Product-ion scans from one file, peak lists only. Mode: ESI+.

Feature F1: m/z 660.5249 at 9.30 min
m/z 659.522 (I=100) m/z 660.525 (I=41)

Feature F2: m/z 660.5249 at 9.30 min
m/z 660.525 (I=100)

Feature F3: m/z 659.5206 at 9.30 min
m/z 659.522 (I=100)

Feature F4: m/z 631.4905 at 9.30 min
m/z 70.166 (I=5) m/z 319.224 (I=1) m/z 631.491 (I=100)

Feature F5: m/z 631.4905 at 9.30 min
m/z 70.166 (I=5) m/z 631.491 (I=100)

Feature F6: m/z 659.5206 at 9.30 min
m/z 73.281 (I=5) m/z 659.522 (I=100)

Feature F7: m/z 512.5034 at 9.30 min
m/z 494.493 (I=100)

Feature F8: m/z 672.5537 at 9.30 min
m/z 672.553 (I=100)

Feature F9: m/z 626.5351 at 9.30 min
m/z 591.498 (I=100)

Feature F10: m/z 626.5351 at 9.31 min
m/z 512.503 (I=100) m/z 513.507 (I=33) m/z 514.510 (I=7) m/z 626.535 (I=29)

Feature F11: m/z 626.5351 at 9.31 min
m/z 591.499 (I=100)

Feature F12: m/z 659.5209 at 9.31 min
m/z 73.281 (I=5) m/z 659.522 (I=100)

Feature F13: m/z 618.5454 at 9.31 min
m/z 618.545 (I=100)

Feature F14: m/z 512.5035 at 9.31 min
m/z 512.503 (I=100)

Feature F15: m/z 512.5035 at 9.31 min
m/z 494.493 (I=89) m/z 512.503 (I=100)

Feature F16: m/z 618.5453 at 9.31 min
m/z 600.535 (I=100)

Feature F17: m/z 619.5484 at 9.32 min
m/z 619.530 (I=100)

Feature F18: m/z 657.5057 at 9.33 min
m/z 73.057 (I=5) m/z 657.506 (I=100)

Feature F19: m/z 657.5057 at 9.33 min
m/z 657.507 (I=100)

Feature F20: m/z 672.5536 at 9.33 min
m/z 672.554 (I=100)

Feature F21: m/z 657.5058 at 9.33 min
m/z 657.507 (I=100)

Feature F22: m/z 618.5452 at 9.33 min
m/z 600.534 (I=100)

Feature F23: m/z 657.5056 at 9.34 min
m/z 73.057 (I=5) m/z 657.507 (I=100)

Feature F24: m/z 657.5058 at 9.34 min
m/z 73.057 (I=5) m/z 657.507 (I=100)

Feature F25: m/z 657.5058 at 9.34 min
m/z 73.057 (I=5) m/z 657.507 (I=100)

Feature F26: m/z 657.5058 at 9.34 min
m/z 657.507 (I=100)

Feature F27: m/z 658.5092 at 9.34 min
m/z 73.168 (I=5) m/z 658.510 (I=100)

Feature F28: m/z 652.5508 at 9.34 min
m/z 634.540 (I=27) m/z 652.551 (I=100)

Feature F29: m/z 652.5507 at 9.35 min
m/z 617.514 (I=100)

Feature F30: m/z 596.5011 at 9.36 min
m/z 66.278 (I=5) m/z 596.501 (I=100)

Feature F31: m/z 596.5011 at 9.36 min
m/z 66.278 (I=5) m/z 596.502 (I=100)

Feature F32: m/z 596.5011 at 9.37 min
m/z 66.278 (I=5) m/z 596.501 (I=100)

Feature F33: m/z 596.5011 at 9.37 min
m/z 66.278 (I=5) m/z 596.501 (I=100)

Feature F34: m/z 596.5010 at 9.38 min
m/z 66.278 (I=5) m/z 596.501 (I=100)

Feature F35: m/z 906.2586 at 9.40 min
m/z 149.045 (I=76) m/z 221.084 (I=38) m/z 225.043 (I=57) m/z 239.095 (I=25) m/z 281.052 (I=25) m/z 285.009 (I=32) m/z 299.062 (I=50) m/z 355.070 (I=92)
m/z 359.029 (I=34) m/z 429.089 (I=100)

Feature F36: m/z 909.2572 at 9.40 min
m/z 908.776 (I=100)

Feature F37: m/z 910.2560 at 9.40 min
m/z 909.784 (I=100)

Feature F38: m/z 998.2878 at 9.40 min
m/z 998.287 (I=100)

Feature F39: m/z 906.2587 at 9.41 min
m/z 149.045 (I=11) m/z 221.085 (I=15) m/z 225.043 (I=11) m/z 239.095 (I=15) m/z 285.010 (I=11) m/z 299.062 (I=20) m/z 355.070 (I=39) m/z 359.029 (I=16)
m/z 429.089 (I=52) m/z 906.259 (I=100)

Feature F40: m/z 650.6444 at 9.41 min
m/z 650.644 (I=100)

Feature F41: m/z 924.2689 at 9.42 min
m/z 924.269 (I=100)

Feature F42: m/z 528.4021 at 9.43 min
m/z 528.400 (I=100)

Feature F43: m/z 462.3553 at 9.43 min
m/z 462.355 (I=100)

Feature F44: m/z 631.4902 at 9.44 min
m/z 70.166 (I=5) m/z 631.490 (I=100)

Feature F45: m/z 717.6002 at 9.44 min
m/z 717.605 (I=100)

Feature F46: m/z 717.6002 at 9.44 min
m/z 717.599 (I=100)

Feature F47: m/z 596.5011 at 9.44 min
m/z 596.501 (I=100)

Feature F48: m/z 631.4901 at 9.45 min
m/z 631.494 (I=100)

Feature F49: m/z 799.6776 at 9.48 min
m/z 799.678 (I=100)

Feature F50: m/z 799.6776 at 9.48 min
m/z 88.854 (I=5) m/z 799.678 (I=100)

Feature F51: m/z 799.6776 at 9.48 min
m/z 88.854 (I=5) m/z 799.678 (I=100)

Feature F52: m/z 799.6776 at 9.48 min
m/z 799.678 (I=100)

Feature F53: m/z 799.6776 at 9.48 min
m/z 799.678 (I=100)

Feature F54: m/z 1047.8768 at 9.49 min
m/z 535.433 (I=100) m/z 536.436 (I=34) m/z 537.440 (I=7) m/z 1047.877 (I=41)

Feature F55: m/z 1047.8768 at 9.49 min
m/z 535.433 (I=100) m/z 536.436 (I=6)

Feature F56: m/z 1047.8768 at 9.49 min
m/z 535.433 (I=100)

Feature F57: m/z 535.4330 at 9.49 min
m/z 59.493 (I=5) m/z 535.433 (I=100)

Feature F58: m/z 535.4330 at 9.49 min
m/z 59.493 (I=5) m/z 535.433 (I=100)

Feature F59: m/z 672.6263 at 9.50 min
m/z 672.627 (I=100)

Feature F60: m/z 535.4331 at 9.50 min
m/z 59.493 (I=5) m/z 535.433 (I=100)

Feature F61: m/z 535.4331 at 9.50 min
m/z 59.493 (I=5) m/z 535.433 (I=100)

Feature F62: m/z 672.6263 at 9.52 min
m/z 74.737 (I=5) m/z 672.627 (I=100)

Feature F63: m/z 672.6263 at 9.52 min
m/z 74.737 (I=5) m/z 672.627 (I=100)

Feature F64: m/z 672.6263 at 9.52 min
m/z 74.737 (I=5) m/z 672.627 (I=100)

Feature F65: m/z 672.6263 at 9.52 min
m/z 640.527 (I=14) m/z 672.627 (I=100)

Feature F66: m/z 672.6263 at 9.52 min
m/z 672.628 (I=100)

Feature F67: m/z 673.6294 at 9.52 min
m/z 673.484 (I=27) m/z 673.630 (I=100)

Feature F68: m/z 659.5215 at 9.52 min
m/z 659.522 (I=100)

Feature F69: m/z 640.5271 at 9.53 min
m/z 640.526 (I=100)

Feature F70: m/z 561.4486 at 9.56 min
m/z 62.384 (I=5) m/z 561.449 (I=100)

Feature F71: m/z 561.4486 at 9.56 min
m/z 62.384 (I=5) m/z 561.449 (I=100)

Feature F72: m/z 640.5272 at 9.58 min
m/z 81.045 (I=16) m/z 144.982 (I=31) m/z 146.980 (I=14) m/z 202.078 (I=100) m/z 203.081 (I=14) m/z 451.303 (I=3) m/z 535.433 (I=18) m/z 536.436 (I=6)
m/z 561.449 (I=28) m/z 562.452 (I=10)

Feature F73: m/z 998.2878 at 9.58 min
m/z 998.288 (I=100)

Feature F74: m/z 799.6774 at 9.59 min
m/z 799.678 (I=100)

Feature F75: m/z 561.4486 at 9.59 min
m/z 62.384 (I=5) m/z 561.448 (I=100)

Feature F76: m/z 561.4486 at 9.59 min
m/z 62.384 (I=5) m/z 561.449 (I=100)

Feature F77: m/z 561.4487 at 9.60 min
m/z 561.449 (I=100)

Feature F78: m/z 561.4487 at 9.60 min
m/z 62.384 (I=5) m/z 561.449 (I=100)

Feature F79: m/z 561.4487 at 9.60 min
m/z 62.384 (I=5) m/z 561.449 (I=100)

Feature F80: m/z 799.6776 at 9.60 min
m/z 88.854 (I=5) m/z 799.678 (I=100)

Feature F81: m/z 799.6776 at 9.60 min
m/z 799.678 (I=100)

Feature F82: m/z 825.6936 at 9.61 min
m/z 91.745 (I=5) m/z 543.438 (I=2) m/z 825.694 (I=100)

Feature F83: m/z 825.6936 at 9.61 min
m/z 91.745 (I=5) m/z 825.694 (I=100)

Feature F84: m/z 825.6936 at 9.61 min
m/z 825.695 (I=100)

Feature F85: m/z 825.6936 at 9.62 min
m/z 825.694 (I=100)

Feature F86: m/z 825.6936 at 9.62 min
m/z 91.745 (I=5) m/z 543.438 (I=2) m/z 825.694 (I=100)

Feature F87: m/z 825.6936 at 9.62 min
m/z 91.745 (I=5) m/z 543.438 (I=2) m/z 825.694 (I=100)

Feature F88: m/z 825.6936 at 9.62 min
m/z 91.745 (I=5) m/z 825.694 (I=100)

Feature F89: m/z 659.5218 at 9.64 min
m/z 659.520 (I=100)

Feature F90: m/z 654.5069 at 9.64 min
m/z 654.507 (I=100)

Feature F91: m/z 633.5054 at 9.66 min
m/z 268.300 (I=29) m/z 616.639 (I=14) m/z 633.509 (I=100)

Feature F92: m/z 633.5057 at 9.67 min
m/z 633.505 (I=100)

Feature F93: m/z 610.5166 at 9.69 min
m/z 67.836 (I=5) m/z 610.517 (I=100)

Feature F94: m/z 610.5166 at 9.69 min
m/z 610.516 (I=100)

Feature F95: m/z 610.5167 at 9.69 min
m/z 67.836 (I=5) m/z 610.517 (I=100)

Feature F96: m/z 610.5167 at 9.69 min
m/z 610.516 (I=100)

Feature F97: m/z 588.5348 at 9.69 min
m/z 570.524 (I=100) m/z 588.540 (I=67)

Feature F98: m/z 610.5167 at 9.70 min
m/z 610.517 (I=100)

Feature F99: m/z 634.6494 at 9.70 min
m/z 268.300 (I=53) m/z 616.638 (I=26) m/z 634.654 (I=100)

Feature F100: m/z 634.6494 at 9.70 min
m/z 255.232 (I=25) m/z 268.300 (I=61) m/z 616.639 (I=30) m/z 634.659 (I=100)
